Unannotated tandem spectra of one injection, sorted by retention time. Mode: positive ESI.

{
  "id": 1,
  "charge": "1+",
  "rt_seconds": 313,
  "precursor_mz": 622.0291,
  "msms": [[65.019, 541], [86.039, 457], [99.994, 990], [125.991, 999], [130.957, 610], [164.956, 473], [175.017, 589], [232.923, 506], [265.944, 461], [267.943, 918], [269.934, 508], [281.955, 467], [290.925, 996], [395.039, 507]]
}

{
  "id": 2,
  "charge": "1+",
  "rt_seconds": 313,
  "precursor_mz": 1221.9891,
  "msms": [[387.185, 62], [1158.742, 105], [1186.526, 73], [1221.985, 999]]
}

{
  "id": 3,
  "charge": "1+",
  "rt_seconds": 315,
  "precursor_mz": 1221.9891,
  "msms": [[1160.971, 40], [1176.770, 49], [1205.835, 44], [1221.996, 999]]
}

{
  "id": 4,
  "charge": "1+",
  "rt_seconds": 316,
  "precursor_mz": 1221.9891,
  "msms": [[188.102, 188], [353.210, 35], [391.930, 38], [476.176, 98], [585.667, 36], [768.714, 30], [1039.975, 27], [1093.804, 18], [1116.284, 17], [1132.202, 79], [1152.392, 84], [1221.992, 999]]
}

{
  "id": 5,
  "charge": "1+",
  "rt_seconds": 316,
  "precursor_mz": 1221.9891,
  "msms": [[392.915, 152], [599.084, 30], [625.742, 163], [636.786, 151], [693.952, 45], [694.676, 59], [713.982, 38], [715.964, 81], [745.290, 91], [830.972, 46], [857.962, 52], [906.967, 210], [1057.992, 34], [1221.997, 999]]
}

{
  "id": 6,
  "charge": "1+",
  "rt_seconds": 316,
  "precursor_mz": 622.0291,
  "msms": [[80.055, 90], [103.040, 18], [124.081, 19], [133.087, 120], [135.101, 16], [147.949, 18], [177.111, 21], [270.003, 21], [331.947, 26], [475.996, 61], [539.995, 35], [572.350, 17], [580.869, 21], [622.029, 999]]
}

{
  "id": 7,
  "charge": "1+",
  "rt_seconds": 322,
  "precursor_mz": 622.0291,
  "msms": [[73.065, 79], [87.045, 81], [89.061, 125], [207.103, 77], [221.135, 49], [242.269, 34], [309.190, 34], [397.239, 48], [477.238, 45], [540.007, 58], [560.016, 50], [585.059, 35], [605.331, 47], [622.028, 999]]
}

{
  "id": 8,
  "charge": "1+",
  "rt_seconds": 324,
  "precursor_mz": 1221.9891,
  "msms": [[575.288, 12], [715.954, 8], [1097.040, 60], [1108.735, 125], [1131.238, 9], [1133.417, 17], [1219.808, 25], [1221.990, 999]]
}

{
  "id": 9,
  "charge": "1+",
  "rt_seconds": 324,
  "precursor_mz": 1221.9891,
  "msms": [[158.963, 170], [507.855, 69], [568.734, 100], [1062.179, 19], [1185.141, 90], [1221.990, 999]]
}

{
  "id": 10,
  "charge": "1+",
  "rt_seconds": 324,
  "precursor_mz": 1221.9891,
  "msms": [[227.927, 84], [229.924, 199], [596.885, 70], [603.301, 27], [658.319, 183], [692.644, 31], [877.966, 215], [964.594, 73], [1037.281, 51], [1039.964, 151], [1039.996, 110], [1040.971, 139], [1221.990, 999]]
}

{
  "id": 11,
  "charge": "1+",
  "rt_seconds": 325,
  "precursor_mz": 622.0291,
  "msms": [[57.071, 27], [69.069, 69], [89.061, 55], [135.095, 81], [169.194, 38], [177.112, 25], [221.141, 41], [241.823, 34], [477.985, 21], [478.963, 54], [560.951, 22], [595.485, 56], [597.324, 27], [622.031, 999]]
}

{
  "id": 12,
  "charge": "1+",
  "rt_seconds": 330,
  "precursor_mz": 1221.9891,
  "msms": [[763.395, 34], [949.126, 80], [1180.961, 136], [1199.498, 133], [1221.991, 999]]
}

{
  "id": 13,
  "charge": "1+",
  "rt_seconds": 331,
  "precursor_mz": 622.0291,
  "msms": [[80.950, 80], [85.100, 31], [89.061, 66], [106.046, 39], [133.085, 130], [135.087, 53], [224.243, 49], [313.304, 20], [351.194, 24], [393.969, 50], [540.008, 22], [558.008, 22], [564.736, 49], [622.030, 999]]
}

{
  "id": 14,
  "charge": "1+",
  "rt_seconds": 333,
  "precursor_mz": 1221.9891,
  "msms": [[498.885, 13], [655.799, 34], [704.732, 27], [878.947, 21], [1018.544, 44], [1029.479, 31], [1097.670, 42], [1113.923, 201], [1114.011, 81], [1131.616, 29], [1173.579, 54], [1187.537, 23], [1221.994, 999]]
}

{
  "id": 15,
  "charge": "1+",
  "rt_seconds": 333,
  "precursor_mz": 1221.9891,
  "msms": [[90.016, 139], [367.781, 94], [597.925, 115], [615.206, 89], [642.851, 139], [670.544, 102], [695.940, 105], [713.963, 76], [771.973, 242], [883.432, 171], [952.189, 48], [1000.835, 80], [1039.975, 98], [1221.988, 999]]
}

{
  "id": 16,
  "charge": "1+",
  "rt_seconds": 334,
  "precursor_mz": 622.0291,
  "msms": [[89.060, 324], [103.005, 257], [222.942, 210], [270.280, 299], [331.954, 298], [353.956, 210], [393.969, 338], [395.960, 244], [413.972, 255], [457.982, 390], [477.990, 389], [540.003, 526], [558.015, 300], [622.029, 999]]
}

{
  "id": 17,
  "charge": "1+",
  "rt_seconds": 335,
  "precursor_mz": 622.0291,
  "msms": [[73.030, 189], [80.055, 235], [103.038, 245], [125.991, 243], [126.030, 247], [127.989, 154], [133.087, 153], [393.968, 193], [413.972, 179], [455.989, 181], [540.007, 374], [558.010, 233], [605.905, 162], [622.029, 999]]
}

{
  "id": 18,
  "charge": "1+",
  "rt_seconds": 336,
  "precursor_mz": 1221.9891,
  "msms": [[661.201, 30], [698.133, 7], [955.613, 12], [1075.318, 18], [1090.371, 13], [1136.311, 26], [1162.250, 49], [1221.991, 999]]
}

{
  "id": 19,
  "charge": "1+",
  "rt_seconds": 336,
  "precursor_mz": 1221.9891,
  "msms": [[179.958, 86], [258.125, 130], [389.940, 15], [539.336, 159], [569.825, 52], [614.933, 84], [917.659, 89], [967.470, 70], [1019.400, 123], [1039.970, 169], [1041.980, 62], [1103.873, 40], [1221.990, 999]]
}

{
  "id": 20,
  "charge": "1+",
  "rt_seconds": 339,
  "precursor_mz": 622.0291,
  "msms": [[89.061, 329], [105.983, 137], [115.073, 176], [200.958, 169], [270.281, 163], [270.942, 167], [290.926, 198], [300.116, 196], [311.947, 116], [347.970, 132], [413.979, 112], [475.992, 198], [540.005, 330], [622.028, 999]]
}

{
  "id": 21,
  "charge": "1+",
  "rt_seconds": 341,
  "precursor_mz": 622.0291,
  "msms": [[87.043, 97], [89.060, 46], [133.085, 177], [163.095, 36], [190.117, 69], [211.206, 32], [258.248, 36], [269.731, 66], [307.892, 33], [313.749, 63], [540.012, 41], [546.324, 61], [604.446, 37], [622.030, 999]]
}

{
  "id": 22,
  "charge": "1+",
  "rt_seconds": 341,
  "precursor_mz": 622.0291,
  "msms": [[58.030, 472], [87.046, 547], [89.059, 999], [125.990, 514], [142.016, 441], [164.960, 531], [165.941, 468], [210.918, 390], [212.915, 548], [234.918, 473], [247.995, 471], [269.939, 404], [274.931, 428], [311.947, 447]]
}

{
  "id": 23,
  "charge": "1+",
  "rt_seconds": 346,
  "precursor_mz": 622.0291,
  "msms": [[64.980, 566], [77.991, 636], [103.038, 678], [184.073, 722], [217.955, 805], [222.965, 920], [225.934, 899], [227.928, 984], [231.022, 571], [247.934, 855], [248.919, 623], [269.937, 999], [332.935, 609], [347.967, 557]]
}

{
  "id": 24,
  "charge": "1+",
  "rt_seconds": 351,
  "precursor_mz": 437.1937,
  "msms": [[71.086, 510], [79.016, 284], [80.056, 999], [140.934, 633], [147.080, 521], [183.975, 514], [184.071, 823], [304.121, 454], [319.120, 228], [339.166, 310], [371.131, 832]]
}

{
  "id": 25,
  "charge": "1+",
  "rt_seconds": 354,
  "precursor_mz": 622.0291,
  "msms": [[109.004, 769], [125.989, 634], [131.956, 591], [167.937, 999], [181.964, 669], [221.934, 671], [234.978, 633], [250.910, 994], [254.926, 648], [267.943, 642], [291.896, 682], [291.939, 718], [311.947, 831], [415.969, 926]]
}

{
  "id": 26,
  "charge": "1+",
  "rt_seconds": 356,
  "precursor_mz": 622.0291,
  "msms": [[59.049, 999], [69.033, 539], [89.061, 519], [111.057, 418], [133.087, 474], [209.931, 604], [228.910, 423], [229.924, 392], [265.946, 442], [267.941, 580], [289.942, 933], [311.949, 857], [351.955, 471], [393.971, 699]]
}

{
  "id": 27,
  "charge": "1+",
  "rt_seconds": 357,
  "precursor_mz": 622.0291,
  "msms": [[87.996, 50], [95.050, 54], [97.065, 88], [113.134, 88], [123.116, 60], [133.084, 133], [140.069, 85], [155.010, 52], [177.111, 44], [186.965, 53], [232.127, 73], [235.116, 52], [438.246, 41], [622.029, 999]]
}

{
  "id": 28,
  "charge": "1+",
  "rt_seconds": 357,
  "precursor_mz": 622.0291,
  "msms": [[89.060, 443], [105.982, 155], [125.992, 212], [138.008, 175], [209.905, 176], [232.919, 163], [268.923, 202], [329.957, 177], [393.972, 203], [477.989, 229], [478.986, 205], [540.005, 334], [558.017, 267], [622.029, 999]]
}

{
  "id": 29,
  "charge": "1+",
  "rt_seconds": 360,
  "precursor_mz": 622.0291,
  "msms": [[80.056, 480], [152.975, 233], [170.968, 321], [178.114, 156], [198.992, 168], [242.186, 152], [333.947, 230], [351.957, 169], [415.974, 173], [455.984, 246], [475.997, 290], [477.985, 162], [540.006, 453], [622.030, 999]]
}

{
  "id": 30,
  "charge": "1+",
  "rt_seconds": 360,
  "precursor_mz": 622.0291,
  "msms": [[87.043, 34], [89.060, 135], [103.037, 60], [131.068, 94], [133.084, 146], [134.088, 92], [142.041, 55], [298.307, 43], [319.759, 53], [415.975, 38], [455.987, 50], [540.001, 157], [605.335, 69], [622.028, 999]]
}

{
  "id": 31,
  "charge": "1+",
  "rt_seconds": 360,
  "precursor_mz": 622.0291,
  "msms": [[77.991, 802], [103.038, 884], [126.005, 971], [185.949, 721], [186.963, 823], [212.914, 656], [214.995, 811], [227.985, 809], [228.909, 715], [246.980, 769], [250.917, 770], [311.952, 675], [329.963, 999], [331.953, 711]]
}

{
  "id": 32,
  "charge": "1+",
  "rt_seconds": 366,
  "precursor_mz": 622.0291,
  "msms": [[65.021, 747], [69.984, 755], [167.939, 770], [188.971, 640], [227.925, 717], [228.909, 475], [229.923, 967], [232.971, 536], [248.918, 568], [269.936, 999], [272.933, 641], [274.930, 660], [289.944, 562], [311.946, 821]]
}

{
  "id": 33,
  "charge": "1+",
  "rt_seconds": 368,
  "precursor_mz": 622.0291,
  "msms": [[58.042, 279], [60.055, 191], [71.087, 221], [77.991, 194], [103.037, 201], [121.015, 217], [123.994, 309], [125.992, 234], [206.928, 181], [227.927, 999], [228.908, 335], [229.923, 194], [238.976, 184], [274.932, 350]]
}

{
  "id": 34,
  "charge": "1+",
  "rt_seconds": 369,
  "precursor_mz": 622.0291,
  "msms": [[63.023, 344], [80.054, 324], [99.994, 376], [103.037, 339], [125.989, 315], [146.025, 271], [225.931, 340], [227.924, 999], [228.909, 318], [229.922, 707], [248.915, 295], [250.912, 365], [269.936, 510], [291.938, 381]]
}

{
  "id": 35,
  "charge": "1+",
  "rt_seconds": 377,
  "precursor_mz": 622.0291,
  "msms": [[73.064, 69], [89.059, 31], [105.986, 54], [133.088, 72], [155.099, 79], [180.087, 56], [236.119, 71], [269.934, 59], [298.310, 26], [399.201, 24], [512.209, 24], [540.005, 50], [589.707, 23], [622.029, 999]]
}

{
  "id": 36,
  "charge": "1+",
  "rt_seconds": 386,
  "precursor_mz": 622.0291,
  "msms": [[87.047, 210], [102.068, 143], [115.075, 173], [149.990, 225], [201.112, 218], [222.145, 186], [352.026, 139], [393.969, 229], [413.979, 145], [415.971, 138], [477.987, 400], [540.006, 504], [558.017, 410], [622.030, 999]]
}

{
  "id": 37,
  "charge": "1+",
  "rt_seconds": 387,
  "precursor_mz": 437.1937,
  "msms": [[89.058, 999], [111.010, 620], [131.087, 597], [135.116, 510], [153.089, 360], [213.166, 212], [237.122, 450], [243.824, 248], [272.094, 237], [284.867, 250], [302.101, 152], [383.209, 165], [392.219, 182], [437.189, 642]]
}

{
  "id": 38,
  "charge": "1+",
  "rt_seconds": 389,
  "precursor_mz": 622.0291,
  "msms": [[87.994, 224], [89.061, 224], [133.086, 339], [229.920, 219], [229.984, 221], [254.924, 138], [256.964, 151], [393.966, 137], [477.990, 446], [513.207, 149], [540.007, 136], [542.011, 257], [579.222, 148], [622.030, 999]]
}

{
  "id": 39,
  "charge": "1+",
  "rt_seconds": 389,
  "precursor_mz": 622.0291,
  "msms": [[73.028, 501], [87.046, 440], [185.948, 959], [186.963, 858], [212.914, 484], [225.932, 387], [228.912, 563], [229.922, 720], [246.922, 469], [252.927, 424], [267.942, 999], [269.937, 404], [288.929, 363], [374.026, 438]]
}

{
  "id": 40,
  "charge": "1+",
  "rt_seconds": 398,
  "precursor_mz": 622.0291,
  "msms": [[73.028, 645], [102.091, 564], [103.037, 451], [117.069, 542], [123.992, 511], [125.992, 640], [173.962, 426], [227.927, 999], [228.908, 419], [228.973, 546], [229.921, 712], [269.938, 565], [274.933, 690], [455.974, 422]]
}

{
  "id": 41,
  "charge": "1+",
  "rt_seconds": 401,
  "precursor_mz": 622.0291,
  "msms": [[126.995, 626], [210.919, 888], [227.897, 534], [227.926, 999], [228.907, 615], [228.924, 567], [229.921, 504], [248.980, 583], [267.938, 733], [269.933, 590], [274.933, 546], [289.942, 697], [291.944, 791], [504.904, 548]]
}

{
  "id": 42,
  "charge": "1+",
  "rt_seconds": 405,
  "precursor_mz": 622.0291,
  "msms": [[80.054, 178], [85.100, 132], [89.059, 145], [103.005, 111], [121.077, 158], [127.990, 131], [133.085, 143], [228.971, 173], [287.944, 215], [373.964, 176], [477.990, 255], [527.673, 118], [540.005, 261], [622.028, 999]]
}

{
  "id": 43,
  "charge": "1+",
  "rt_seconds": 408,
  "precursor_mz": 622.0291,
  "msms": [[59.030, 465], [62.040, 571], [65.019, 444], [73.028, 460], [97.064, 564], [103.005, 574], [167.939, 830], [186.962, 545], [227.990, 508], [228.910, 506], [241.942, 431], [246.922, 423], [269.937, 999], [349.963, 543]]
}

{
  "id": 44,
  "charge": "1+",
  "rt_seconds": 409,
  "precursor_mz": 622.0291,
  "msms": [[89.060, 193], [103.040, 58], [115.077, 35], [133.084, 81], [281.028, 41], [312.303, 58], [353.214, 45], [455.991, 27], [493.995, 70], [540.009, 52], [560.013, 60], [571.320, 91], [614.946, 45], [622.031, 999]]
}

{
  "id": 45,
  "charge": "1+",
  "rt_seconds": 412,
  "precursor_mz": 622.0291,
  "msms": [[64.977, 177], [80.054, 206], [89.059, 715], [212.916, 175], [225.932, 221], [232.923, 192], [298.308, 176], [332.015, 181], [393.969, 166], [398.098, 175], [477.989, 187], [540.000, 163], [558.016, 170], [622.031, 999]]
}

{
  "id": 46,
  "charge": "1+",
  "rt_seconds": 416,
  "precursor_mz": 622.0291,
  "msms": [[56.057, 537], [87.993, 798], [89.061, 566], [104.105, 585], [125.993, 497], [165.942, 502], [177.126, 702], [184.943, 678], [227.924, 999], [229.920, 973], [255.005, 729], [269.935, 515], [291.915, 493], [622.022, 746]]
}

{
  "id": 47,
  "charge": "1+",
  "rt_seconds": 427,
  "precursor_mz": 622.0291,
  "msms": [[73.064, 36], [86.059, 81], [89.061, 106], [91.074, 37], [111.116, 56], [125.990, 82], [133.084, 195], [221.138, 41], [249.906, 17], [293.193, 59], [349.257, 29], [416.975, 32], [540.005, 55], [622.029, 999]]
}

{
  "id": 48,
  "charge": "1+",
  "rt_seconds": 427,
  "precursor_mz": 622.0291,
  "msms": [[131.079, 197], [167.938, 181], [208.967, 198], [227.927, 138], [269.937, 211], [283.263, 154], [309.951, 222], [331.951, 157], [351.962, 328], [393.969, 374], [477.987, 320], [540.010, 466], [558.018, 236], [622.032, 999]]
}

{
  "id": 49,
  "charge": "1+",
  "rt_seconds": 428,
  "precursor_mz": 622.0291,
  "msms": [[74.041, 176], [85.100, 113], [87.046, 225], [89.061, 322], [99.995, 247], [184.073, 176], [224.979, 113], [381.153, 104], [413.972, 177], [415.970, 219], [457.993, 111], [540.004, 576], [541.002, 289], [622.030, 999]]
}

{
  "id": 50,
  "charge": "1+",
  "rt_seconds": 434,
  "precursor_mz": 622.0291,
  "msms": [[55.054, 945], [65.020, 755], [89.059, 856], [99.995, 697], [212.916, 888], [225.933, 661], [229.923, 657], [248.917, 814], [249.902, 668], [289.945, 810], [290.927, 999], [331.951, 879], [332.935, 832], [359.928, 654]]
}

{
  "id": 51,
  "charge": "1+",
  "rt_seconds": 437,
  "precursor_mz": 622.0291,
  "msms": [[101.095, 37], [117.091, 26], [175.096, 14], [177.112, 133], [235.117, 21], [270.942, 18], [287.944, 16], [289.174, 15], [415.971, 57], [474.238, 14], [541.008, 43], [581.179, 19], [587.345, 14], [622.029, 999]]
}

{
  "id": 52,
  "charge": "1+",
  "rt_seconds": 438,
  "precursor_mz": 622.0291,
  "msms": [[73.063, 36], [87.044, 39], [133.085, 44], [188.103, 36], [224.031, 54], [238.165, 72], [261.205, 34], [326.248, 43], [372.248, 68], [413.225, 50], [459.282, 46], [540.005, 39], [606.892, 38], [622.030, 999]]
}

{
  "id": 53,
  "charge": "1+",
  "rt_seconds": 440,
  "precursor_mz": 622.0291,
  "msms": [[133.085, 114], [164.011, 38], [165.943, 61], [184.072, 24], [210.116, 57], [221.140, 69], [269.936, 35], [310.935, 49], [353.214, 29], [393.971, 63], [442.270, 43], [540.008, 64], [595.405, 31], [622.031, 999]]
}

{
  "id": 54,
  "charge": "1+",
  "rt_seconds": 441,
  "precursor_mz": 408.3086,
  "msms": [[81.018, 932], [82.015, 352], [89.059, 999], [164.103, 842], [206.152, 447], [227.148, 186], [250.178, 302], [251.182, 296], [331.302, 193], [343.118, 252], [357.143, 259], [362.297, 233], [362.332, 232], [378.374, 242]]
}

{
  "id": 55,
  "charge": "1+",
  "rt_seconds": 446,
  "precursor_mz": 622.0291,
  "msms": [[89.060, 323], [226.181, 203], [289.941, 186], [311.947, 416], [333.949, 229], [334.950, 296], [415.974, 201], [439.752, 311], [455.987, 665], [475.993, 232], [477.986, 340], [540.005, 490], [558.017, 265], [622.029, 999]]
}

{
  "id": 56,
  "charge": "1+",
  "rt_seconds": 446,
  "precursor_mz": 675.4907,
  "msms": [[89.060, 224], [301.135, 87], [351.192, 78], [374.813, 143], [389.275, 999], [390.281, 237], [403.287, 62], [503.369, 110], [538.290, 102], [563.429, 55], [586.175, 76], [601.340, 55], [675.489, 257]]
}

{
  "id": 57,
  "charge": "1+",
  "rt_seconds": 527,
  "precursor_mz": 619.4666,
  "msms": [[134.093, 31], [177.113, 108], [217.121, 66], [221.134, 74], [293.156, 30], [335.228, 95], [348.248, 24], [354.300, 23], [395.324, 90], [417.372, 35], [449.820, 22], [450.338, 36], [562.046, 23], [619.467, 999]]
}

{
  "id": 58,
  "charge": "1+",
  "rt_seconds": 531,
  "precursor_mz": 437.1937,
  "msms": [[71.084, 435], [91.051, 487], [95.085, 541], [100.074, 95], [119.082, 673], [192.938, 705], [198.063, 232], [212.236, 203], [224.811, 860], [280.129, 328], [301.216, 88], [366.376, 298], [393.165, 99], [437.197, 999]]
}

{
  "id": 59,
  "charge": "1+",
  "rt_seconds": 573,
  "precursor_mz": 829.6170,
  "msms": [[172.145, 11], [177.110, 27], [184.078, 16], [236.161, 5], [281.047, 23], [470.838, 16], [531.366, 33], [531.681, 6], [568.004, 15], [797.988, 10], [811.899, 7], [829.617, 999]]
}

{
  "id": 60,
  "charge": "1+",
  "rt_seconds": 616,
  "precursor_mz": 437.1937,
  "msms": [[89.059, 209], [253.003, 590], [265.181, 456], [285.866, 230], [313.156, 91], [437.197, 999]]
}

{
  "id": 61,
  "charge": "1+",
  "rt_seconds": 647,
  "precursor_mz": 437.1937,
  "msms": [[95.084, 379], [125.020, 88], [201.024, 444], [257.846, 40], [269.110, 260], [291.970, 87], [437.197, 999]]
}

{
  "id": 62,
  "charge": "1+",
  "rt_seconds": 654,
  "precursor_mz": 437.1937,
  "msms": [[59.060, 841], [89.062, 291], [96.082, 999], [120.042, 46], [175.112, 537], [230.248, 255], [253.198, 789], [437.197, 568]]
}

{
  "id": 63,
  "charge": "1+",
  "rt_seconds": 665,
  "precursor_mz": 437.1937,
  "msms": [[57.071, 999], [67.053, 967], [93.071, 472], [123.116, 826], [137.021, 500], [137.131, 763], [137.155, 50], [269.854, 290], [276.820, 214], [303.284, 124], [377.164, 395], [437.190, 685]]
}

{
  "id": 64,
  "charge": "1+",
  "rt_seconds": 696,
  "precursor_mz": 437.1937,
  "msms": [[81.071, 811], [196.088, 603], [208.106, 508], [219.002, 395], [243.097, 202], [303.120, 362], [349.358, 42], [354.361, 59], [361.914, 277], [382.155, 929], [437.189, 999]]
}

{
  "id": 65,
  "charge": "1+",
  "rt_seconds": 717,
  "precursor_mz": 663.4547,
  "msms": [[57.070, 151], [327.078, 111], [383.141, 225], [384.146, 46], [439.204, 492], [440.207, 137], [495.266, 999], [496.270, 446], [497.270, 61], [551.329, 124], [552.329, 65]]
}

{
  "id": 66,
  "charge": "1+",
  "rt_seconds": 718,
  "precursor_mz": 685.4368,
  "msms": [[57.069, 28], [69.033, 17], [70.066, 27], [74.046, 13], [83.086, 18], [127.146, 9], [257.065, 21], [309.281, 14], [671.402, 8], [685.436, 999]]
}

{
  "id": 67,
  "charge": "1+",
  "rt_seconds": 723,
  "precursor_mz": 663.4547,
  "msms": [[57.070, 138], [327.078, 99], [383.142, 178], [384.146, 55], [439.204, 501], [440.207, 171], [495.267, 999], [496.270, 472], [497.273, 60], [551.328, 157], [552.330, 64]]
}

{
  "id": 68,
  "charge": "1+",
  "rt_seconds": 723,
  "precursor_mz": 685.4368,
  "msms": [[409.173, 14], [685.436, 999]]
}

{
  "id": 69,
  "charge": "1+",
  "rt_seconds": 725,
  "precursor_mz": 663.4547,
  "msms": [[57.070, 216], [327.078, 139], [383.141, 268], [384.145, 86], [439.204, 605], [440.209, 281], [441.203, 44], [495.266, 999], [496.269, 354], [497.272, 84], [551.326, 175], [552.335, 50]]
}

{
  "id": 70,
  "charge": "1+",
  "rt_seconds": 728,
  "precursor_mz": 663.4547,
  "msms": [[57.071, 245], [133.086, 49], [308.112, 80], [327.080, 121], [383.142, 188], [384.143, 117], [439.203, 587], [440.206, 148], [495.264, 999], [496.270, 463], [497.270, 194], [551.326, 116], [552.332, 82]]
}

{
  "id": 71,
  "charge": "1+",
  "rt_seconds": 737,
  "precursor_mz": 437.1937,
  "msms": [[119.085, 391], [189.165, 799], [261.065, 599], [270.282, 545], [437.189, 999]]
}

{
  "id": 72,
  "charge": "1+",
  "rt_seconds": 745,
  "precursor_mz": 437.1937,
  "msms": [[151.098, 8], [437.194, 999]]
}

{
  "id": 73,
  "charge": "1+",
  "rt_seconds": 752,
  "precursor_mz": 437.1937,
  "msms": [[119.051, 886], [190.120, 878], [261.074, 326], [275.809, 546], [327.231, 329], [437.189, 999]]
}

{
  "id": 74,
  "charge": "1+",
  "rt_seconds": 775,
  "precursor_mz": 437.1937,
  "msms": [[195.125, 287], [202.885, 130], [324.110, 102], [407.178, 399], [437.187, 999]]
}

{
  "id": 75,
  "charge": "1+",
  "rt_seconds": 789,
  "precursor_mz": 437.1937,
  "msms": [[105.069, 176], [244.102, 320], [383.147, 283], [437.199, 999]]
}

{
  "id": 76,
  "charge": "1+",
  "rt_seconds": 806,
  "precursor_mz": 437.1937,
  "msms": [[81.069, 999], [182.150, 727], [235.011, 839], [279.079, 556], [328.014, 228], [437.190, 992]]
}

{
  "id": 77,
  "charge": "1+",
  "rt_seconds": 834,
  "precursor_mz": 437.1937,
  "msms": [[96.079, 999], [107.011, 109], [212.120, 127], [234.075, 446], [260.062, 625], [262.065, 370], [275.814, 550], [278.829, 336], [362.152, 127], [381.211, 359], [421.215, 72], [437.196, 915]]
}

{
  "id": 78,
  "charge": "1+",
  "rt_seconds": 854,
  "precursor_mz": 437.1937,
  "msms": [[89.061, 988], [109.037, 774], [141.015, 619], [160.094, 417], [181.818, 417], [185.176, 554], [214.251, 170], [241.103, 386], [256.849, 272], [282.860, 143], [311.290, 444], [380.176, 299], [391.910, 377], [437.200, 999]]
}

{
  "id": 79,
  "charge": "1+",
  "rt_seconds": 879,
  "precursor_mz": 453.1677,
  "msms": [[133.084, 228], [161.132, 314], [217.899, 135], [235.910, 218], [277.845, 130], [278.812, 173], [280.823, 170], [289.787, 256], [318.790, 265], [363.794, 323], [365.712, 306], [408.784, 290], [409.790, 396], [453.170, 999]]
}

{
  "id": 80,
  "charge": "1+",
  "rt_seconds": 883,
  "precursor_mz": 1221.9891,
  "msms": [[115.073, 66], [177.120, 20], [595.873, 28], [687.997, 50], [695.931, 35], [812.454, 144], [866.414, 8], [918.312, 76], [1013.909, 39], [1123.975, 14], [1133.079, 35], [1179.111, 91], [1188.712, 12], [1221.987, 999]]
}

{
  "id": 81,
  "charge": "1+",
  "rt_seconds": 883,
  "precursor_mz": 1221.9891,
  "msms": [[73.027, 87], [80.946, 72], [241.871, 53], [393.071, 15], [455.832, 85], [468.825, 80], [502.859, 42], [503.942, 56], [621.593, 21], [760.916, 63], [812.345, 66], [1039.970, 89], [1042.632, 117], [1221.991, 999]]
}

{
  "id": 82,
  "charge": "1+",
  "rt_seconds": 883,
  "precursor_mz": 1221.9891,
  "msms": [[115.075, 20], [293.157, 109], [371.230, 9], [391.938, 85], [753.385, 45], [843.461, 46], [851.866, 26], [872.468, 6], [969.002, 25], [1066.081, 37], [1068.349, 20], [1094.623, 12], [1221.989, 999]]
}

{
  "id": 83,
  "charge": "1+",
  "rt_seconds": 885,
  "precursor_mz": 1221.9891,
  "msms": [[807.835, 17], [833.137, 35], [944.271, 16], [1014.371, 25], [1032.423, 12], [1048.407, 15], [1183.732, 13], [1184.103, 48], [1184.854, 9], [1193.148, 19], [1205.531, 21], [1221.989, 999]]
}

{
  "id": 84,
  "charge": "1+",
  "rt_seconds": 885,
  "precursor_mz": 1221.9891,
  "msms": [[89.059, 87], [133.084, 76], [309.191, 136], [309.227, 9], [404.454, 106], [682.238, 81], [695.949, 22], [755.888, 20], [1002.610, 31], [1002.664, 12], [1040.984, 16], [1154.530, 39], [1221.991, 999]]
}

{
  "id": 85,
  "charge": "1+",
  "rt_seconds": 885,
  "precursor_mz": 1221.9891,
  "msms": [[87.044, 143], [125.000, 36], [229.920, 143], [374.920, 36], [571.507, 49], [608.107, 46], [715.949, 43], [838.446, 90], [877.960, 75], [980.937, 33], [1039.974, 48], [1040.981, 74], [1186.928, 48], [1221.991, 999]]
}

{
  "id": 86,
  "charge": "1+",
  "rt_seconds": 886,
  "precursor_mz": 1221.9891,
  "msms": [[871.721, 36], [1039.977, 34], [1049.195, 55], [1058.840, 16], [1136.590, 15], [1181.641, 72], [1203.526, 55], [1208.779, 11], [1211.886, 143], [1213.794, 69], [1221.989, 999]]
}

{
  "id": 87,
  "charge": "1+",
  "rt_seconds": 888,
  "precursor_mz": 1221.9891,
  "msms": [[877.957, 91], [985.328, 25], [1001.618, 99], [1054.221, 15], [1221.986, 999]]
}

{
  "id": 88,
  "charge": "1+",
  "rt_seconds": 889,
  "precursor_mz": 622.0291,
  "msms": [[80.056, 62], [89.060, 287], [103.037, 81], [133.089, 40], [155.100, 145], [177.113, 36], [221.138, 63], [230.152, 72], [236.119, 75], [282.191, 92], [358.314, 37], [361.802, 51], [607.663, 41], [622.030, 999]]
}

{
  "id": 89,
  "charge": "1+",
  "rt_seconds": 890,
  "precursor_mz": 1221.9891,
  "msms": [[134.089, 151], [227.925, 113], [305.139, 91], [460.011, 21], [715.948, 19], [776.511, 62], [877.958, 41], [878.968, 51], [921.030, 16], [938.720, 32], [970.247, 170], [1039.966, 52], [1134.498, 98], [1221.989, 999]]
}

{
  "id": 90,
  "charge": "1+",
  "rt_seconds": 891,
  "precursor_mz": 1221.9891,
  "msms": [[536.580, 18], [1024.155, 70], [1135.512, 120], [1182.841, 37], [1184.056, 75], [1206.943, 35], [1221.986, 999]]
}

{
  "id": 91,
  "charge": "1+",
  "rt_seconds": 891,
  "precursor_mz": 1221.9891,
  "msms": [[222.142, 175], [368.202, 105], [379.229, 92], [877.964, 54], [932.784, 62], [948.318, 84], [1082.365, 34], [1110.315, 80], [1110.546, 42], [1179.313, 33], [1221.987, 999]]
}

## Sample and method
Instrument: 6545 Q-TOF LC/MS
Run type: blank
Method: Agilent 6545 Q-TOF LC/MS
Dataset: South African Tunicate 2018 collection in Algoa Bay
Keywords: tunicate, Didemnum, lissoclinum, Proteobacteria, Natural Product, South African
